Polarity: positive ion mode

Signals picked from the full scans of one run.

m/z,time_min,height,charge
130.965,0.14,7.4e1,-
186.957,0.23,4.2e1,-
158.004,0.26,5.7e1,-
145.929,0.39,3.6e1,-
118.942,0.45,4.4e1,-
143.959,0.53,4.3e1,-
135.946,0.55,3.3e1,-
186.960,0.60,4.0e1,-
129.138,0.69,7.1e1,-
130.019,0.71,4.7e1,-
149.956,0.71,3.9e1,-
314.918,0.72,1.4e2,-
528.856,0.72,1.3e2,1
412.910,0.72,1.2e2,-
702.770,0.72,1.1e2,1
284.922,0.72,1.0e2,-
900.759,0.72,9.3e1,1
474.816,0.72,9.3e1,-
411.912,0.72,8.9e1,-
416.878,0.72,8.6e1,-
100.026,0.72,8.4e1,-
330.897,0.72,8.3e1,-
123.042,0.72,7.8e1,-
628.839,0.72,7.6e1,-
525.888,0.72,7.6e1,-
787.789,0.72,7.6e1,-
626.841,0.72,7.6e1,-
270.943,0.72,7.5e1,-
898.762,0.72,7.2e1,-
784.786,0.72,7.2e1,-
105.004,0.72,7.1e1,-
802.760,0.72,7.1e1,-
598.814,0.72,6.9e1,-
690.790,0.72,6.5e1,1
629.825,0.72,6.3e1,-
801.764,0.72,6.2e1,-
682.799,0.72,5.7e1,-
816.744,0.72,5.6e1,1
467.858,0.72,5.1e1,-
737.779,0.72,5.1e1,-
